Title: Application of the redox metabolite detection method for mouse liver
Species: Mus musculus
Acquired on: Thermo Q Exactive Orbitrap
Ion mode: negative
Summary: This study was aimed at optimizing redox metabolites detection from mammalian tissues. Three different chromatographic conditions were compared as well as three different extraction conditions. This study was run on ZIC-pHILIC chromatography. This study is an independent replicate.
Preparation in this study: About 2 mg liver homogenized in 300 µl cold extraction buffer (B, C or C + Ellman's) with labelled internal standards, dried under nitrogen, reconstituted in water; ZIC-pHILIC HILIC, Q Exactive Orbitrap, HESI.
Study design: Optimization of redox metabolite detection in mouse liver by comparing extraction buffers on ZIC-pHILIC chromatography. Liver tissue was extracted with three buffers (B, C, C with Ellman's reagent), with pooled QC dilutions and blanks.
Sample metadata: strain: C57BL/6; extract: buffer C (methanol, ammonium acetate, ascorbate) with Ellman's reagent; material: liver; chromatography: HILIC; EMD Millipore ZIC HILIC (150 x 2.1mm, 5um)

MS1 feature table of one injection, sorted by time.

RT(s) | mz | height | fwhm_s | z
586 | 155.072 | 3.3e4 | 7 | -
587 | 503.005 | 4.7e4 | 7 | -
587 | 175.019 | 2.0e5 | 12 | -
587 | 151.040 | 1.6e5 | 169 | -
587 | 560.070 | 1.6e5 | 12 | 1
587 | 154.996 | 1.2e5 | 9 | -
587 | 580.048 | 6.1e4 | 15 | -
587 | 183.968 | 5.4e4 | 18 | -
587 | 125.007 | 4.5e4 | 9 | -
587 | 342.557 | 3.5e4 | 6 | -
589 | 262.093 | 3.8e4 | 13 | -
589 | 412.065 | 1.6e5 | 12 | -
589 | 507.058 | 9.8e4 | 6 | -
589 | 214.083 | 8.8e4 | 12 | -
589 | 459.065 | 7.3e4 | 13 | 1
589 | 199.991 | 7.0e4 | 15 | -
589 | 160.007 | 6.8e4 | 16 | -
589 | 252.022 | 6.7e4 | 7 | -
589 | 397.130 | 6.2e4 | 9 | -
589 | 137.024 | 4.7e4 | 6 | -
589 | 423.010 | 4.4e4 | 18 | -
589 | 163.062 | 3.7e4 | 7 | -
589 | 173.082 | 3.3e4 | 7 | -
589 | 558.977 | 3.3e4 | 4 | -
589 | 252.063 | 3.3e4 | 6 | -
590 | 686.125 | 3.6e5 | 10 | 1
590 | 224.024 | 1.5e5 | 10 | -
590 | 339.076 | 3.0e5 | 9 | 1
590 | 278.529 | 2.6e5 | 10 | -
590 | 156.030 | 1.8e5 | 13 | -
590 | 122.985 | 1.8e5 | 12 | -
590 | 286.051 | 1.5e5 | 10 | -
590 | 320.357 | 1.2e5 | 10 | 3
590 | 963.092 | 1.1e5 | 15 | 1
590 | 174.089 | 1.0e5 | 17 | -
590 | 105.997 | 9.0e4 | 13 | -
590 | 179.046 | 7.6e4 | 13 | -
590 | 124.040 | 7.5e4 | 168 | -
590 | 95.962 | 7.3e4 | 12 | -
590 | 213.186 | 6.9e4 | 15 | -
590 | 172.143 | 6.8e4 | 19 | -
590 | 169.062 | 6.2e4 | 19 | -
590 | 248.518 | 6.1e4 | 15 | -
590 | 153.067 | 5.8e4 | 18 | -
590 | 223.028 | 5.7e4 | 16 | -
590 | 74.991 | 5.4e4 | 24 | -
590 | 125.766 | 4.5e4 | 10 | -
590 | 280.036 | 3.8e4 | 6 | -
590 | 476.076 | 3.7e4 | 7 | -
590 | 107.050 | 3.4e4 | 7 | -
592 | 226.083 | 1.9e5 | 13 | -
592 | 498.043 | 1.4e5 | 10 | -
592 | 506.053 | 4.0e5 | 15 | -
592 | 446.034 | 4.0e5 | 15 | 1
592 | 197.057 | 2.6e5 | 15 | 1
592 | 110.025 | 2.1e5 | 147 | -
592 | 248.984 | 2.0e5 | 14 | -
592 | 160.062 | 1.9e5 | 13 | -
592 | 260.071 | 1.4e5 | 12 | 1
592 | 203.050 | 1.1e5 | 16 | -
592 | 152.012 | 1.1e5 | 13 | -
592 | 858.141 | 1.0e5 | 7 | -
592 | 154.997 | 1.0e5 | 9 | -
592 | 212.963 | 7.8e4 | 14 | -
592 | 386.063 | 6.7e4 | 7 | -
592 | 97.041 | 6.5e4 | 15 | -
592 | 137.041 | 6.2e4 | 12 | -
592 | 468.033 | 5.7e4 | 9 | -
592 | 198.986 | 5.2e4 | 28 | -
592 | 402.057 | 5.1e4 | 7 | -
592 | 384.977 | 4.9e4 | 13 | -
592 | 297.153 | 4.7e4 | 6 | -
592 | 343.092 | 4.6e4 | 12 | -
592 | 317.028 | 4.4e4 | 9 | -
592 | 270.073 | 3.8e4 | 9 | -
592 | 200.986 | 3.4e4 | 15 | -
592 | 194.082 | 3.3e4 | 6 | -
592 | 683.059 | 3.3e4 | 12 | -
593 | 697.055 | 1.0e5 | 13 | 1
593 | 229.987 | 3.6e5 | 3 | 1
593 | 354.073 | 3.3e5 | 10 | 1
593 | 260.993 | 2.9e5 | 6 | 1
593 | 110.991 | 2.5e5 | 13 | -
593 | 350.976 | 1.9e5 | 6 | 1
593 | 276.987 | 1.8e5 | 6 | -
593 | 321.985 | 1.7e5 | 6 | 1
593 | 205.528 | 1.2e5 | 16 | -
593 | 226.964 | 1.1e5 | 11 | -
593 | 275.013 | 1.1e5 | 4 | -
593 | 362.994 | 9.1e4 | 6 | -
593 | 435.545 | 8.7e4 | 10 | -
593 | 303.975 | 7.3e4 | 3 | -
593 | 398.957 | 7.2e4 | 6 | -
593 | 277.996 | 6.7e4 | 6 | -
593 | 390.549 | 6.5e4 | 4 | -
593 | 168.043 | 6.4e4 | 15 | -
593 | 100.040 | 5.8e4 | 138 | -
593 | 275.980 | 5.6e4 | 6 | -
593 | 261.980 | 5.5e4 | 6 | -
593 | 367.065 | 5.1e4 | 12 | -
593 | 145.124 | 4.7e4 | 9 | -
593 | 273.976 | 4.5e4 | 6 | -
593 | 274.980 | 4.4e4 | 11 | -
593 | 459.044 | 4.1e4 | 7 | -
593 | 578.032 | 4.0e4 | 9 | -
593 | 75.010 | 3.7e4 | 7 | -
593 | 426.071 | 3.2e4 | 4 | -
593 | 301.011 | 3.2e4 | 6 | -
595 | 570.999 | 3.5e5 | 6 | 1
595 | 426.938 | 3.0e5 | 6 | 1
595 | 586.993 | 1.2e5 | 7 | 1
595 | 473.081 | 7.5e4 | 7 | -
595 | 628.072 | 4.8e4 | 6 | -
595 | 416.948 | 4.4e4 | 6 | -
595 | 138.986 | 3.9e5 | 7 | -
595 | 792.940 | 1.9e5 | 10 | -
595 | 331.126 | 7.9e4 | 11 | -
595 | 229.029 | 7.6e4 | 6 | -
595 | 165.997 | 6.2e4 | 12 | -
595 | 236.037 | 6.1e4 | 6 | -
595 | 218.031 | 6.0e4 | 26 | -
595 | 181.992 | 5.4e4 | 8 | -
595 | 379.069 | 5.3e4 | 7 | -
595 | 142.051 | 5.2e4 | 7 | -
595 | 149.097 | 4.2e4 | 7 | -
595 | 540.053 | 4.0e4 | 6 | -
595 | 507.048 | 4.0e4 | 11 | -
595 | 185.118 | 3.8e4 | 10 | -
595 | 408.059 | 3.4e4 | 6 | -
595 | 279.030 | 3.4e4 | 15 | -
595 | 221.067 | 3.3e4 | 6 | -
595 | 519.980 | 3.2e4 | 4 | -
596 | 472.063 | 9.3e4 | 9 | -
596 | 307.115 | 4.3e4 | 6 | -
596 | 300.049 | 3.4e5 | 14 | 1
596 | 286.060 | 3.0e5 | 6 | -
596 | 568.976 | 3.0e5 | 7 | 1
596 | 375.038 | 2.5e5 | 6 | 1
596 | 340.125 | 1.8e5 | 6 | -
596 | 131.083 | 1.4e5 | 18 | -
596 | 332.062 | 1.3e5 | 8 | -
596 | 304.115 | 1.3e5 | 14 | 1
596 | 274.000 | 1.1e5 | 10 | -
596 | 395.063 | 1.1e5 | 9 | -
596 | 321.001 | 1.0e5 | 5 | -
596 | 537.002 | 9.0e4 | 3 | -
596 | 393.049 | 7.9e4 | 15 | -
596 | 296.021 | 6.1e4 | 6 | -
596 | 541.023 | 6.1e4 | 3 | -
596 | 371.084 | 5.8e4 | 3 | -
596 | 374.042 | 5.8e4 | 8 | -
596 | 127.077 | 5.7e4 | 124 | -
596 | 359.043 | 5.4e4 | 3 | -
596 | 733.077 | 5.3e4 | 9 | -
596 | 185.082 | 5.2e4 | 15 | -
596 | 506.958 | 5.0e4 | 6 | -
596 | 210.986 | 4.8e4 | 13 | -
596 | 341.109 | 4.7e4 | 10 | -
596 | 250.973 | 4.3e4 | 6 | -
596 | 123.902 | 4.2e4 | 10 | -
596 | 316.011 | 3.9e4 | 5 | -
596 | 572.995 | 3.7e4 | 4 | -
596 | 326.961 | 3.6e4 | 4 | -
596 | 531.943 | 3.5e4 | 6 | -
596 | 292.011 | 3.4e4 | 3 | -
596 | 370.023 | 3.3e4 | 7 | -
597 | 402.987 | 1.5e5 | 11 | -
597 | 335.017 | 1.3e5 | 10 | -
597 | 515.034 | 7.9e4 | 8 | -
597 | 295.885 | 5.5e4 | 7 | -
597 | 297.883 | 4.1e4 | 17 | -
597 | 698.104 | 3.9e4 | 7 | -
598 | 192.988 | 4.7e5 | 17 | -
598 | 152.996 | 9.9e4 | 13 | -
598 | 526.086 | 8.7e4 | 10 | -
598 | 366.967 | 7.4e4 | 11 | -
598 | 137.025 | 6.1e4 | 48 | -
598 | 389.031 | 4.7e4 | 10 | -
598 | 183.968 | 4.6e4 | 117 | -
598 | 518.070 | 4.1e4 | 11 | -
598 | 411.060 | 3.4e4 | 11 | -
598 | 351.006 | 3.2e4 | 11 | -
599 | 537.017 | 1.1e5 | 7 | -
599 | 365.003 | 2.4e5 | 10 | 1
599 | 211.001 | 2.1e5 | 17 | -
599 | 185.112 | 1.3e5 | 179 | -
599 | 371.020 | 9.7e4 | 15 | -
599 | 598.036 | 9.6e4 | 8 | 1
599 | 513.123 | 5.7e4 | 17 | -
599 | 169.087 | 5.3e4 | 132 | -
599 | 595.022 | 4.0e4 | 8 | -
599 | 343.042 | 3.9e4 | 7 | -
599 | 127.004 | 3.7e4 | 7 | -
599 | 404.990 | 3.4e4 | 15 | -
599 | 111.045 | 3.2e4 | 45 | -
601 | 260.993 | 2.6e5 | 4 | -
601 | 426.938 | 2.5e5 | 4 | -
601 | 229.987 | 2.2e5 | 6 | -
601 | 321.986 | 2.0e5 | 4 | -
601 | 276.988 | 1.8e5 | 4 | -
